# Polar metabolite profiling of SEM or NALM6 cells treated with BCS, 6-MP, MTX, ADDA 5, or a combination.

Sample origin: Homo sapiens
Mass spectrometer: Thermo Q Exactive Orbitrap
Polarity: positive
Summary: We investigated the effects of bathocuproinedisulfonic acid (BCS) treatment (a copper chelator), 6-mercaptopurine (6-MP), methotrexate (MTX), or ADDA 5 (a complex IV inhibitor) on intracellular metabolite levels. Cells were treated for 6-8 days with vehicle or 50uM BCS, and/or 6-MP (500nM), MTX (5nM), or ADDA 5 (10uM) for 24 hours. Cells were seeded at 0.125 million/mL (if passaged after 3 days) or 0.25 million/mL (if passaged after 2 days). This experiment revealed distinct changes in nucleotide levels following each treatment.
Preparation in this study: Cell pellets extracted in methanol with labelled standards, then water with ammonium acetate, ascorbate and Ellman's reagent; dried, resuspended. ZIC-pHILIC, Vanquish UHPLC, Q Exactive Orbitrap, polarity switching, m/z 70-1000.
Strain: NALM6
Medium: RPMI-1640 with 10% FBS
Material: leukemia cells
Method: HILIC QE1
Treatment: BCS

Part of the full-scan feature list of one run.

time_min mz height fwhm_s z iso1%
12.65 163.097 4.7e4 16 - -
12.65 513.119 4.0e4 10 - -
12.68 180.029 4.4e4 49 - -
12.71 124.050 2.1e5 13 - -
12.71 444.031 9.2e4 29 - -
12.71 439.043 7.0e4 16 - -
12.71 214.180 6.2e4 88 - -
12.71 99.068 5.4e4 13 - -
12.71 150.066 4.8e4 62 - -
12.71 186.039 4.6e4 90 - -
12.71 381.049 4.5e4 49 - -
12.71 140.070 4.4e4 143 - -
12.71 136.050 4.4e4 49 - -
12.71 82.052 4.0e4 15 - -
12.71 278.120 3.9e4 26 - -
12.71 521.196 3.8e4 15 - -
12.71 237.169 3.8e4 61 - -
12.74 371.021 9.9e4 11 - -
12.74 144.102 8.3e4 36 - -
12.74 364.065 5.5e4 41 - -
12.74 123.091 5.2e4 42 - -
12.76 366.066 1.3e5 24 - -
12.76 243.157 3.9e4 10 - -
12.79 161.128 9.3e4 25 - -
12.79 377.118 6.9e4 13 - -
12.82 124.097 1.3e5 23 - -
12.82 186.148 3.9e4 10 - -
12.84 156.102 4.6e4 23 - -
12.87 307.267 4.6e4 29 - -
12.93 126.093 1.9e5 20 - -
12.93 119.085 1.9e5 13 - -
12.93 206.055 6.4e4 41 - -
12.93 343.147 6.2e4 123 - -
12.93 89.034 5.4e4 48 - -
12.93 170.096 4.7e4 67 - -
12.93 227.175 4.6e4 65 - -
12.93 525.082 4.5e4 8 - -
12.93 428.021 4.1e4 36 - -
12.93 166.013 3.8e4 26 - -
12.95 124.083 8.5e5 25 - -
12.95 83.060 6.3e5 43 - -
12.95 455.080 7.6e4 13 - -
12.95 145.060 4.7e4 16 - -
12.95 445.176 4.6e4 47 - -
12.95 137.059 4.5e4 11 - -
12.95 374.362 3.9e4 13 - -
12.95 411.376 3.8e4 28 - -
12.98 503.229 1.0e5 255 - -
12.98 156.149 5.7e4 62 - -
12.98 224.055 5.3e4 48 - -
12.98 72.044 4.7e4 44 - -
13.01 212.164 4.0e4 29 - -
13.01 329.004 3.9e4 39 - -
13.04 168.076 5.4e4 44 - -
13.04 166.086 4.8e4 47 - -
13.04 182.009 4.5e4 20 - -
13.04 457.303 4.2e4 61 - -
13.04 214.180 3.8e4 29 - -
13.06 227.102 4.1e4 18 - -
13.06 448.362 3.9e4 16 - -
13.06 330.336 3.9e4 18 - -
13.09 124.123 1.8e5 28 - -
13.09 202.071 4.4e4 34 - -
13.09 188.128 4.2e4 31 - -
13.09 539.991 4.0e4 18 - -
13.12 312.125 5.5e4 47 - -
13.14 132.076 4.1e4 15 - -
13.17 371.170 4.5e4 25 - -
13.20 124.074 7.0e4 61 - -
13.20 163.097 4.2e4 11 - -
13.25 124.071 7.3e4 46 - -
13.25 347.071 6.2e4 13 - -
13.25 621.150 5.8e4 28 - -
13.28 779.607 9.8e4 10 - -
13.28 255.097 7.2e4 49 - -
13.28 329.061 4.1e4 11 - -
13.31 714.807 1.0e5 25 - -
13.31 302.247 6.2e4 25 - -
13.31 163.132 4.7e4 57 - -
13.31 144.076 4.4e4 21 - -
13.34 367.093 6.0e4 154 - -
13.34 125.107 4.6e4 23 - -
13.34 164.143 4.3e4 98 - -
13.36 449.336 5.1e4 188 - -
13.42 124.050 1.9e5 13 - -
13.42 416.001 4.7e4 47 - -
13.44 125.084 8.3e5 16 - -
13.44 126.093 1.5e5 28 - -
13.44 714.640 9.0e4 16 - -
13.44 84.081 6.0e4 46 - -
13.44 113.034 4.9e4 118 - -
13.47 130.086 3.8e5 21 - -
13.47 360.032 2.8e5 15 - -
13.47 124.124 1.5e5 20 - -
13.47 246.181 1.5e5 21 - -
13.47 388.022 9.6e4 15 - -
13.47 779.517 9.4e4 18 - -
13.47 171.993 4.0e4 25 - -
13.50 137.103 6.0e5 13 - -
13.50 304.066 4.2e5 11 1 14
13.50 366.040 2.4e5 15 - -
13.50 276.071 1.8e5 15 - -
13.50 212.055 1.3e5 15 - -
13.50 286.055 1.2e5 11 - -
13.50 665.127 1.0e5 11 - -
13.50 382.014 5.4e4 8 - -
13.50 172.071 4.7e4 103 - -
13.50 129.102 4.2e4 10 - -
13.50 242.065 4.1e4 61 - -
13.50 242.174 3.8e4 64 - -
13.53 194.044 2.0e5 15 - -
13.53 367.134 1.5e5 13 - -
13.53 714.725 1.0e5 21 - -
13.53 124.102 5.0e4 16 - -
13.53 154.080 3.8e4 25 - -
13.55 124.105 4.4e4 33 - -
13.55 381.049 4.4e4 11 - -
13.58 154.990 1.9e5 156 - -
13.58 148.116 1.2e5 20 - -
13.58 203.102 1.2e5 67 - -
13.58 258.060 9.8e4 13 - -
13.58 338.071 7.3e4 16 - -
13.58 154.123 6.5e4 18 - -
13.58 354.066 6.4e4 11 - -
13.58 120.055 5.9e4 66 - -
13.58 200.128 5.4e4 52 - -
13.58 182.009 5.1e4 23 - -
13.58 145.097 5.1e4 41 - -
13.58 206.044 4.7e4 56 - -
13.58 368.164 4.5e4 46 - -
13.58 191.076 4.4e4 23 - -
13.58 376.005 4.4e4 54 - -
13.61 119.085 1.7e5 10 - -
13.64 125.093 9.1e4 8 - -
13.64 124.731 4.7e4 20 - -
13.64 146.056 4.4e4 62 - -
13.64 110.060 4.0e4 36 - -
13.66 125.084 8.5e5 10 - -
13.66 124.082 7.5e5 44 - -
13.66 130.061 4.2e4 88 - -
13.66 150.066 4.1e4 18 - -
13.72 425.930 8.4e4 70 - -
13.72 186.039 4.3e4 8 - -
13.72 125.107 4.1e4 31 - -
13.72 122.060 4.0e4 69 - -
13.75 557.993 4.1e4 20 - -
13.77 124.076 1.2e5 30 - -
13.77 734.980 7.5e4 33 - -
13.80 126.093 1.2e5 10 - -
13.80 273.032 4.5e4 177 - -
13.80 168.029 4.3e4 164 - -
13.80 147.080 4.0e4 46 - -
13.80 163.097 4.0e4 15 - -
13.83 124.050 1.6e5 34 - -
13.83 153.102 4.1e4 25 - -
13.85 124.125 1.0e5 33 - -
13.85 167.034 4.0e4 15 - -
13.88 124.083 5.0e5 23 - -
13.88 126.093 1.1e5 8 - -
13.88 558.986 6.1e4 15 - -
13.88 197.122 4.3e4 26 - -
13.91 83.060 5.5e5 33 - -
13.91 370.167 1.6e5 248 1 27
13.91 381.049 6.0e4 46 - -
13.91 366.066 6.0e4 25 - -
13.91 352.320 4.6e4 39 - -
13.91 154.044 4.6e4 36 - -
13.91 164.082 4.5e4 210 - -
13.94 327.007 4.5e4 84 - -
13.99 114.066 4.0e5 33 - -
13.99 175.105 5.3e4 8 - -
13.99 127.086 4.9e4 154 - -
13.99 100.039 4.1e4 36 - -
14.02 119.085 2.1e5 18 - -
14.02 175.125 2.0e5 31 - -
14.02 125.092 8.8e4 23 - -
14.02 378.968 4.2e4 33 - -
14.02 457.303 3.8e4 126 - -
14.05 175.129 9.9e4 25 - -
14.05 175.180 7.4e4 29 - -
14.05 157.108 6.6e4 28 - -
14.05 171.087 6.6e4 34 - -
14.05 138.105 5.8e4 8 - -
14.05 178.061 4.8e4 49 - -
14.05 114.102 4.6e4 16 - -
14.07 207.108 2.2e5 21 - -
14.07 206.055 5.1e4 87 - -
14.07 124.021 5.0e4 33 - -
14.07 165.983 4.3e4 15 - -
14.10 175.127 2.5e5 28 - -
14.10 70.065 8.8e4 21 - -
14.10 174.087 7.6e4 29 - -
14.10 175.056 6.0e4 26 - -
14.10 175.131 5.7e4 25 - -
14.10 146.092 5.6e4 18 - -
14.13 197.100 6.5e5 26 1 8
14.13 158.092 5.3e5 28 1 8
14.13 176.116 5.3e5 26 - -
14.13 146.165 3.2e5 75 - -
14.13 184.124 2.4e5 28 - -
